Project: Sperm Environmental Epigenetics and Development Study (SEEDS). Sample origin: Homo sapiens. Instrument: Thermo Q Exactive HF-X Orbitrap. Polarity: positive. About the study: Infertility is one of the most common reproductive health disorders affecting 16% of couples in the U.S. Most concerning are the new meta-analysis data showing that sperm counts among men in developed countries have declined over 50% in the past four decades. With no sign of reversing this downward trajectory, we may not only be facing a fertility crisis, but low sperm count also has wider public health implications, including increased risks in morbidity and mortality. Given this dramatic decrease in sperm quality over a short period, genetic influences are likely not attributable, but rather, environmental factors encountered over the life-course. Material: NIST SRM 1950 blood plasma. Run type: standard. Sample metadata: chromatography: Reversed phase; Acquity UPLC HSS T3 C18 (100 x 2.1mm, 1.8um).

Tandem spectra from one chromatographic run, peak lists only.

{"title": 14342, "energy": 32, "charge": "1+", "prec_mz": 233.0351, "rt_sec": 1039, "mass": [72.0446, 80.9478, 99.0798, 104.9635, 106.9590, 116.9844, 124.9703, 130.9999, 132.9772, 142.9997, 143.0713, 144.0732, 144.1004, 144.9817, 149.0952, 157.0168, 158.9977, 174.9947, 175.0279, 185.9853, 188.0014, 189.0111, 201.0124, 201.0736, 205.0378, 208.8851, 219.0230], "y": [30, 27, 36, 41, 100, 24, 75, 22, 24, 29, 48, 47, 34, 21, 20, 49, 28, 26, 54, 24, 52, 23, 49, 29, 38, 18, 39]}

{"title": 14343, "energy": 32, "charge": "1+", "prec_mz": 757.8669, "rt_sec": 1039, "mass": [184.0749, 405.8857, 439.9186, 594.9020, 598.8931], "y": [100, 35, 41, 34, 43]}

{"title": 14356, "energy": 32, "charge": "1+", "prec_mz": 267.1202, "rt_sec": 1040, "mass": [74.9378, 75.9452, 80.9477, 83.0854, 88.9532, 91.9409, 92.9486, 95.0850, 104.9483, 106.9639, 108.9597, 109.1008, 116.9479, 118.9637, 120.9796, 124.9748, 134.1171, 134.9585, 211.1313, 220.9566, 221.0054, 234.9725, 238.9673, 252.9801], "y": [9, 4, 6, 5, 3, 8, 8, 7, 47, 100, 3, 4, 7, 15, 17, 9, 4, 3, 4, 62, 3, 9, 53, 8]}

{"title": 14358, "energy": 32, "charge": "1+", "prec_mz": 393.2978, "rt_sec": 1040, "mass": [52.9151, 80.9476, 90.9777, 113.0103, 118.8462, 178.9018, 218.8686, 266.9762, 349.4099], "y": [44, 100, 54, 42, 44, 37, 41, 53, 64]}

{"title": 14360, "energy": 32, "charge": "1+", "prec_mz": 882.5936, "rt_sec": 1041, "mass": [95.0850, 98.0584, 184.0738, 347.0847, 365.1035, 720.5316], "y": [56, 63, 48, 55, 89, 100]}

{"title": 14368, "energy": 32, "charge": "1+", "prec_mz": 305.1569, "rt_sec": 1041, "mass": [51.9403, 67.9351, 68.9427, 84.9374, 90.9763, 102.9481, 184.8643, 200.8584, 201.8655, 202.8733, 203.8798, 216.8910, 217.8584, 218.8682, 219.8751, 220.8839, 221.8851, 230.8677, 232.8824, 234.9001, 242.9055, 248.8749, 259.8430, 272.9532, 276.8511, 277.8514, 290.9631, 305.1579], "y": [5, 9, 1, 2, 2, 2, 2, 2, 11, 25, 9, 5, 3, 32, 13, 42, 3, 3, 2, 7, 6, 1, 2, 2, 2, 2, 11, 100]}

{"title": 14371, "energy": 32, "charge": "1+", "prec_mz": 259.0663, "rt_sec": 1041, "mass": [80.9479, 82.9451, 167.0186, 170.1175, 183.0161, 185.0303, 197.0301, 201.0263, 201.8670, 213.0286, 215.0403, 218.8680, 219.8759, 220.8838, 227.0535, 231.0355, 245.0507], "y": [5, 4, 8, 4, 7, 26, 12, 7, 5, 4, 96, 14, 15, 4, 10, 6, 100]}

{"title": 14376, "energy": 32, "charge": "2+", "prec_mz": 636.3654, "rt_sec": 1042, "mass": [138.8480, 226.0681, 365.1047, 388.1214, 406.1318, 550.1765, 636.3646, 722.5515, 723.5647, 884.6071, 885.6119, 1249.7241, 1250.7277], "y": [2, 2, 2, 6, 3, 2, 100, 7, 2, 14, 5, 44, 25]}

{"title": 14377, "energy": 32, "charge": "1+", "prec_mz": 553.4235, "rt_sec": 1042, "mass": [57.0700, 71.0857, 80.9479, 85.1009, 95.0853, 105.0339, 107.0864, 109.1008, 221.0135, 249.0437, 263.0513, 268.9603, 274.1897, 302.2229, 302.7960, 305.1047, 395.1016, 405.1535, 521.2422], "y": [83, 74, 41, 35, 51, 66, 35, 32, 37, 50, 48, 90, 91, 100, 54, 86, 70, 40, 80]}

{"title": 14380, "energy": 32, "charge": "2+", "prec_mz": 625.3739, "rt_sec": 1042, "mass": [138.0554, 168.0654, 186.0769, 204.0871, 226.0679, 264.2686, 265.2721, 282.2792, 347.0922, 365.1059, 388.1201, 406.1306, 502.4981, 520.5156, 550.1737, 616.3695, 616.8662, 712.2314, 713.2410, 730.2383, 731.2396, 884.6119, 1046.6665], "y": [6, 4, 3, 5, 3, 100, 12, 6, 5, 4, 15, 3, 4, 4, 7, 16, 10, 35, 7, 41, 9, 8, 3]}

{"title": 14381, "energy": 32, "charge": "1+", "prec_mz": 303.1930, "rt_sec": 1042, "mass": [65.9408, 80.9475, 90.9767, 105.0327, 199.8702, 200.8767, 201.8873, 202.8852, 203.8835, 216.8747, 217.8867, 218.8897, 219.8849, 226.8808, 230.8795, 232.8934, 240.9091, 244.8893, 245.8871, 247.8541, 256.8946, 257.8411, 271.1513, 274.8417, 274.9058, 275.8458, 288.9727, 303.1894], "y": [10, 30, 14, 10, 15, 40, 12, 18, 10, 64, 11, 76, 10, 15, 16, 24, 12, 60, 9, 12, 18, 28, 25, 11, 80, 40, 17, 100]}

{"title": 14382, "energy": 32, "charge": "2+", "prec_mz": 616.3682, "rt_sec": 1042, "mass": [226.0680, 252.2667, 264.2685, 265.2719, 282.2783, 319.2244, 347.0937, 365.1043, 388.1210, 406.1298, 502.4958, 550.1738, 712.2269, 713.2331, 730.2389, 731.2358], "y": [4, 3, 100, 12, 5, 9, 5, 3, 17, 4, 4, 6, 31, 6, 46, 9]}

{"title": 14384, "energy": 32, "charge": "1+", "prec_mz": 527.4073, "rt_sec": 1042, "mass": [72.5003, 80.9480, 89.6630, 140.5911, 196.3045, 198.4065, 260.9964, 527.4122], "y": [4, 8, 3, 3, 3, 3, 3, 100]}

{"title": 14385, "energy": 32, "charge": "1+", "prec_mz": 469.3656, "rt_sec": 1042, "mass": [59.9471, 64.9776, 80.9479, 189.0185, 203.8808, 218.8681, 219.8878, 329.1731, 364.1473, 378.1608, 406.8844, 454.1964, 455.8936], "y": [18, 22, 25, 31, 36, 21, 18, 50, 63, 82, 22, 100, 30]}

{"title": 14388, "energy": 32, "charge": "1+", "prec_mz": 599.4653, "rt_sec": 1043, "mass": [85.0357, 95.0863, 149.8546, 159.1164, 195.1018, 274.8036, 290.7934, 291.8069, 301.2155, 302.7948, 308.8079, 317.2206, 319.2252, 321.2402, 405.8702, 423.8748, 435.9284, 439.9211, 453.9386, 599.4648], "y": [1, 1, 1, 1, 2, 1, 1, 2, 3, 1, 1, 2, 14, 25, 2, 1, 2, 3, 3, 100]}

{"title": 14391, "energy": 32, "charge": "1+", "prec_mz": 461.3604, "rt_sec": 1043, "mass": [51.2589, 51.2648, 63.0208, 80.9479, 115.3318, 166.7677, 461.3611], "y": [3, 2, 1, 2, 1, 1, 100]}

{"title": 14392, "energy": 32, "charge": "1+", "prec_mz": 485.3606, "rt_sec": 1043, "mass": [53.9257, 53.9309, 80.9481, 86.0961, 116.0533, 140.1085, 172.0788, 300.0016, 313.9606, 326.2888, 382.3694, 467.3754, 468.3437, 485.3640], "y": [3, 2, 3, 3, 1, 2, 2, 1, 2, 7, 2, 2, 2, 100]}

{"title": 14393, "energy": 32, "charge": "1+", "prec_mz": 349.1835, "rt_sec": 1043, "mass": [80.9476, 82.9440, 139.0149, 200.8790, 215.0198, 216.8730, 218.8902, 272.9824, 302.9461, 320.9617, 349.1827], "y": [1, 1, 2, 3, 1, 3, 4, 8, 4, 4, 100]}

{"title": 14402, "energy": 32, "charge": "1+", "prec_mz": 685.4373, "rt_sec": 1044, "mass": [80.9477, 104.1072, 184.0720, 317.2096, 430.5221, 685.4352], "y": [1, 3, 1, 2, 1, 100]}

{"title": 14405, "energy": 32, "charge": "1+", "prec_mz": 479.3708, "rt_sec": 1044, "mass": [80.9482, 82.9454, 90.9762, 479.3721], "y": [4, 2, 2, 100]}

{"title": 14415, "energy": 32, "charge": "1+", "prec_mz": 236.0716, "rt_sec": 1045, "mass": [51.9403, 67.9352, 75.9361, 80.9480, 82.9454, 83.9299, 90.9768, 101.9403, 105.0337, 106.9440, 106.9635, 107.9617, 108.9596, 118.9436, 119.9510, 125.9714, 127.9676, 130.9437, 174.0066, 175.9975, 176.0229, 189.9572, 193.9967, 204.0186, 207.9673, 208.0481, 221.9542, 222.0331], "y": [17, 9, 8, 17, 10, 23, 12, 10, 10, 9, 12, 100, 17, 9, 16, 34, 14, 19, 83, 23, 42, 15, 8, 8, 26, 12, 19, 15]}

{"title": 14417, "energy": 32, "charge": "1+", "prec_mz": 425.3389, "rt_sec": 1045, "mass": [80.9478, 82.9445, 158.9641, 274.3183, 277.9755, 281.1360, 365.1921, 425.3387], "y": [6, 7, 5, 4, 4, 10, 39, 100]}

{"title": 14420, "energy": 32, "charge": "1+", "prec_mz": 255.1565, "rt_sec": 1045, "mass": [76.9333, 80.9478, 82.1070, 84.9599, 87.0805, 98.9847, 194.9975, 196.9578, 208.9776, 212.8804, 222.9909, 223.0939, 227.0255, 230.8911, 234.9870, 241.0389], "y": [23, 100, 12, 22, 71, 19, 16, 25, 18, 75, 17, 33, 24, 27, 16, 38]}

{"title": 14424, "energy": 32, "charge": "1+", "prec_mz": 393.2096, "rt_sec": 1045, "mass": [54.0751, 75.0165, 80.9476, 150.8905, 152.9821, 184.0747, 266.9835, 334.7880, 349.4074, 393.2067], "y": [1, 1, 2, 2, 1, 2, 2, 1, 2, 100]}

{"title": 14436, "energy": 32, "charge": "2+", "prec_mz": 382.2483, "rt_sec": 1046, "mass": [57.0702, 81.0699, 86.0965, 93.0700, 104.1069, 125.0002, 184.0735, 185.0769, 236.2387, 256.0020, 259.0018, 279.1365, 279.6382, 280.1432, 286.1447, 293.1521, 294.1584, 356.7281, 357.2297, 357.7294, 366.7344, 373.7419, 496.2493], "y": [4, 3, 14, 5, 4, 5, 100, 3, 3, 3, 10, 16, 4, 9, 7, 8, 4, 19, 30, 49, 11, 7, 4]}

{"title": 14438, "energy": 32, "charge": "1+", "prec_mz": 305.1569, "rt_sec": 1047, "mass": [51.9403, 67.9351, 84.9375, 102.9478, 184.8637, 185.8725, 201.8659, 202.8734, 203.8799, 216.8902, 217.8589, 218.8682, 219.8749, 220.8839, 221.8839, 230.8658, 232.8836, 234.9000, 236.8780, 242.9044, 248.8786, 272.9521, 276.8521, 277.8521, 290.9629, 305.1578], "y": [5, 9, 3, 2, 2, 1, 11, 26, 8, 4, 3, 33, 11, 43, 4, 3, 3, 7, 2, 7, 2, 1, 1, 2, 12, 100]}

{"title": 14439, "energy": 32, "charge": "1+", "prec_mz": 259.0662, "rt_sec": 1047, "mass": [51.9401, 67.9351, 167.0197, 170.1188, 183.0142, 185.0297, 197.0301, 201.0253, 201.8653, 203.8795, 213.0262, 215.0401, 218.8680, 219.8762, 220.8796, 227.0493, 231.0342, 245.0508, 245.1082], "y": [4, 6, 12, 4, 5, 31, 16, 7, 6, 4, 4, 100, 17, 16, 4, 8, 6, 100, 5]}

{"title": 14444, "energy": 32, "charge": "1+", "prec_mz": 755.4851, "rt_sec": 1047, "mass": [86.0965, 146.9819, 184.0736, 474.4657, 514.4611, 638.4506, 697.5264], "y": [37, 37, 8, 4, 100, 63, 68]}

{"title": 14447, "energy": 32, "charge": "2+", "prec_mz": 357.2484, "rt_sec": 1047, "mass": [57.0696, 67.0545, 86.0967, 95.0860, 104.1070, 125.0000, 162.9476, 180.9581, 184.0736, 185.0779, 202.8743, 218.8676, 220.8827, 236.2376, 242.9040, 256.0056, 259.0031, 278.9416, 279.1359, 286.1442, 290.9612, 293.1534, 296.9539, 308.9733, 310.9695, 314.9629, 348.2447, 348.7457], "y": [3, 4, 17, 4, 3, 7, 5, 5, 100, 4, 10, 6, 5, 8, 3, 5, 7, 7, 12, 5, 12, 5, 13, 9, 3, 3, 20, 7]}

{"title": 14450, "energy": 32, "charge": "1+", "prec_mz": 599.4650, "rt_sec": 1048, "mass": [88.8607, 95.0861, 191.8793, 291.8094, 307.8034, 319.2232, 321.2404, 325.8149, 405.8770, 435.9220, 439.9195, 453.9348, 599.4686], "y": [2, 2, 2, 3, 4, 15, 19, 2, 4, 4, 4, 3, 100]}

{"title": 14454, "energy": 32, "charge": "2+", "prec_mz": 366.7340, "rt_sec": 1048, "mass": [63.0410, 67.0545, 69.0705, 81.0700, 83.0863, 85.1012, 95.0856, 97.1015, 109.1018, 123.1169, 138.0549, 184.0735, 257.5446, 259.0023, 302.7786, 307.2641, 308.2695, 319.9260, 337.9315, 338.9334, 357.7271, 358.2287, 366.7382, 612.3380], "y": [9, 16, 12, 24, 11, 12, 16, 13, 24, 9, 15, 100, 10, 13, 10, 84, 18, 24, 34, 16, 20, 12, 12, 9]}

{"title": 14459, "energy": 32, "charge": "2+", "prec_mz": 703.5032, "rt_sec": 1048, "mass": [104.1072, 125.0000, 184.0735, 185.0774, 236.2382, 264.2690, 280.2609, 364.9813, 449.2624, 457.7677, 458.2691, 458.7710, 474.4673, 492.4686, 493.2388, 493.4830, 494.2337, 521.2669, 522.2737, 523.2590, 694.9938, 703.5013, 856.4550], "y": [13, 6, 100, 5, 6, 4, 3, 3, 4, 7, 14, 4, 8, 9, 4, 4, 3, 11, 10, 4, 4, 36, 5]}

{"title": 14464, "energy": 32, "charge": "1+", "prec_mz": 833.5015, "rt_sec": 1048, "mass": [80.9473, 86.0965, 94.0670, 146.9830, 184.0744, 514.4596, 576.5058, 638.4506, 697.5358], "y": [16, 44, 12, 46, 41, 100, 15, 84, 98]}

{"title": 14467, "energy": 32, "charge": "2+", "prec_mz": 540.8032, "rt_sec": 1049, "mass": [85.0287, 85.0706, 91.0395, 97.0292, 160.9740, 200.9697, 206.2478, 236.9934, 264.2681, 265.2719, 279.0021, 280.0013, 369.7414, 370.2426, 381.0359, 382.0317, 450.7676, 451.2734, 520.5092, 540.8082, 682.5725, 1078.6610], "y": [15, 6, 12, 11, 8, 14, 7, 12, 100, 16, 10, 11, 13, 13, 10, 14, 11, 12, 16, 7, 9, 7]}

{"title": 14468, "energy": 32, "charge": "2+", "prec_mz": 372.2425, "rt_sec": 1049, "mass": [57.0700, 80.9479, 86.0961, 90.9770, 91.0567, 95.0850, 184.0734, 203.8750, 215.6547, 219.8689, 221.8829, 256.0042, 283.2631, 287.9326, 293.9207, 302.7835, 305.9404, 311.9304, 313.3009, 323.9522, 324.9521, 325.9478, 329.9442, 340.1792, 356.2299, 356.7299, 357.2310, 372.2391], "y": [4, 8, 7, 5, 4, 5, 17, 7, 4, 4, 3, 18, 100, 5, 6, 4, 17, 7, 7, 18, 4, 6, 4, 9, 33, 13, 5, 8]}

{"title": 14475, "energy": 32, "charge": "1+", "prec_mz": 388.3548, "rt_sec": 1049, "mass": [80.9476, 97.0829, 184.0718, 302.7751, 356.2237, 388.3549], "y": [1, 1, 1, 1, 1, 100]}

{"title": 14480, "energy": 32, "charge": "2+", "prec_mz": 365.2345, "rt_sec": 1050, "mass": [80.9477, 90.9767, 184.0713, 200.8570, 202.8735, 218.8680, 219.8702, 220.8830, 230.8661, 318.9208, 336.9315, 337.9342, 350.9462], "y": [9, 4, 3, 5, 22, 38, 5, 16, 5, 23, 100, 11, 5]}

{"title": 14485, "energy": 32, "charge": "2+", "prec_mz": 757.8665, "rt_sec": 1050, "mass": [146.9810, 184.0735, 291.8087, 303.8023, 374.7280, 405.8672, 435.9193, 437.9239, 439.9146, 453.9271, 514.4568, 564.8495, 582.8707, 584.8963, 594.8882, 596.8908, 598.8956, 599.8914, 612.8990, 626.8832, 638.4536, 697.5189, 697.7995, 699.5391, 700.4906, 757.8651, 916.8263, 917.8299], "y": [21, 48, 11, 11, 10, 16, 14, 12, 33, 13, 15, 13, 14, 17, 30, 19, 93, 22, 55, 11, 18, 27, 11, 14, 36, 100, 24, 17]}

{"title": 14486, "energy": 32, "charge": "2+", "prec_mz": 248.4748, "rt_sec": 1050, "mass": [62.8285, 99.0438, 105.0335, 115.0759, 146.9748, 147.9911, 152.9836, 159.0640, 161.0957, 186.0063, 188.0216, 189.0070, 193.9972, 208.8800, 217.0150, 217.0825, 220.0386, 220.4422, 227.4527, 227.9511, 229.4487, 233.1514, 234.0321, 235.0183, 236.4576, 289.9223, 338.1188], "y": [17, 35, 18, 21, 29, 32, 19, 100, 19, 26, 70, 25, 20, 22, 23, 20, 31, 34, 80, 22, 26, 55, 29, 25, 51, 22, 20]}

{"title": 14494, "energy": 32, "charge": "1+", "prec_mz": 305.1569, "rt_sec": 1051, "mass": [51.9403, 67.9351, 68.9430, 84.9375, 102.9480, 184.8638, 185.8698, 200.8589, 201.8654, 202.8733, 203.8793, 204.8816, 216.8896, 217.8565, 218.8682, 219.8749, 220.8839, 221.8848, 230.8678, 232.8824, 234.8992, 236.8777, 242.9052, 272.9510, 276.8510, 277.8542, 290.9628, 305.1583], "y": [6, 9, 2, 4, 2, 2, 2, 2, 11, 27, 9, 2, 5, 3, 34, 12, 45, 5, 4, 3, 7, 2, 5, 2, 1, 2, 12, 100]}

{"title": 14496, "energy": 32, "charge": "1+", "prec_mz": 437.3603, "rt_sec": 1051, "mass": [77.0450, 246.7307, 302.8056, 303.8162, 437.3605], "y": [1, 1, 1, 1, 100]}

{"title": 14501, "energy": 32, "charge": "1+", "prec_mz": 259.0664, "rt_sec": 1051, "mass": [58.0655, 67.9348, 167.0184, 170.1174, 183.0153, 185.0295, 185.0626, 197.0295, 201.0246, 201.8665, 203.8828, 213.0284, 215.0402, 218.8674, 219.8754, 220.8828, 227.0518, 231.0389, 245.0507], "y": [3, 5, 10, 4, 5, 28, 3, 14, 6, 7, 3, 3, 100, 15, 15, 3, 8, 5, 99]}

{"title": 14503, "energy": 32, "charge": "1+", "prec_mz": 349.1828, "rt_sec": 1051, "mass": [139.0148, 196.9767, 199.8730, 200.8790, 216.8726, 218.8894, 272.9842, 302.9464, 317.1259, 320.9610, 349.1830], "y": [1, 1, 1, 3, 3, 3, 8, 5, 1, 5, 100]}

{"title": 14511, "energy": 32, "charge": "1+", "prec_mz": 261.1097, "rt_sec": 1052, "mass": [67.9348, 74.0965, 133.9753, 187.0267, 202.8709, 217.0384, 218.8692, 219.8778, 220.8805, 247.0521], "y": [21, 28, 19, 21, 32, 40, 27, 22, 100, 60]}

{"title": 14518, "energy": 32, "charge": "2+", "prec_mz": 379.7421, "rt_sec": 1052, "mass": [86.0965, 125.0000, 184.0735, 185.0770, 251.1234, 251.6243, 259.0024, 260.2329, 262.2507, 318.1706, 370.2393, 370.7369, 371.2379, 379.7420], "y": [14, 6, 100, 4, 5, 3, 9, 4, 6, 6, 9, 49, 15, 6]}

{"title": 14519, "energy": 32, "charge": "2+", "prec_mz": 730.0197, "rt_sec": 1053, "mass": [104.1071, 125.0001, 184.0735, 185.0769, 262.2532, 264.2680, 280.2641, 461.7745, 462.2845, 463.1904, 470.7770, 471.2761, 500.4828, 518.4942, 521.2656, 522.2646, 523.2647, 574.4141, 721.0164, 730.0195, 757.4800, 758.4814, 882.4710], "y": [13, 5, 100, 4, 6, 4, 4, 3, 4, 3, 6, 9, 8, 8, 15, 13, 4, 4, 4, 29, 6, 3, 3]}

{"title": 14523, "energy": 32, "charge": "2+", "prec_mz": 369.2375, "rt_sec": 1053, "mass": [55.0549, 67.0545, 69.0701, 81.0703, 83.0855, 86.0968, 93.0702, 95.0855, 107.0853, 109.1014, 121.1017, 123.1180, 133.1017, 135.1177, 147.1174, 149.1334, 161.1323, 175.1482, 184.0736, 215.1797, 237.9939, 250.1232, 250.6143, 256.0034, 262.2525, 309.2800, 310.2792, 369.2383], "y": [5, 5, 5, 11, 7, 12, 6, 13, 5, 12, 6, 4, 5, 12, 17, 7, 14, 7, 37, 5, 4, 5, 10, 42, 20, 6, 10, 100]}

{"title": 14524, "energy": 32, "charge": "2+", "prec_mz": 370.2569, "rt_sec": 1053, "mass": [55.0543, 57.0699, 81.0694, 86.0965, 93.0696, 95.0858, 104.1064, 109.1009, 124.9999, 147.1179, 162.9474, 180.9579, 184.0737, 185.0773, 202.8721, 242.6293, 251.1219, 256.0019, 259.0013, 260.2382, 262.2524, 304.9413, 311.2947, 318.1745, 322.9521, 361.2512, 361.7521, 370.2520], "y": [4, 5, 5, 20, 4, 7, 5, 4, 7, 6, 5, 7, 100, 4, 5, 5, 7, 9, 9, 5, 17, 9, 80, 7, 9, 17, 6, 46]}

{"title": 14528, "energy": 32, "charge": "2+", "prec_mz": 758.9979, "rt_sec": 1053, "mass": [146.9825, 184.0738, 259.0039, 262.2542, 264.2674, 275.9676, 439.9218, 463.1880, 521.2672, 522.2651, 523.2632, 540.4746, 541.4763, 575.4022, 576.4138, 596.9023, 598.8903, 599.8903, 664.4658, 665.4651, 699.4204, 717.3771, 723.5410, 724.5425, 776.4394, 793.4590, 794.4534, 795.4531], "y": [25, 55, 15, 18, 18, 9, 17, 15, 30, 100, 37, 76, 23, 19, 10, 16, 42, 14, 69, 23, 16, 16, 70, 27, 17, 28, 63, 18]}

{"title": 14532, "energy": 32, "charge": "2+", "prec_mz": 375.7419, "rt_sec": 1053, "mass": [80.4016, 80.8036, 86.0963, 90.9771, 130.4919, 184.0740, 266.9872, 329.1769, 348.4207], "y": [25, 31, 28, 32, 23, 100, 35, 32, 25]}

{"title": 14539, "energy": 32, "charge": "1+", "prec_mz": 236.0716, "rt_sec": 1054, "mass": [51.9405, 75.9359, 80.9483, 83.9301, 89.9509, 101.9407, 105.0343, 106.9442, 106.9635, 107.9617, 108.9594, 118.9439, 119.9514, 121.9796, 125.9720, 127.9685, 130.9434, 139.9895, 174.0062, 175.9971, 176.0225, 189.9576, 190.0375, 193.9987, 207.9678, 221.9550, 222.0311, 222.9547], "y": [19, 10, 11, 21, 10, 12, 16, 9, 13, 100, 25, 8, 13, 13, 37, 17, 21, 8, 89, 22, 47, 19, 13, 14, 18, 14, 12, 9]}
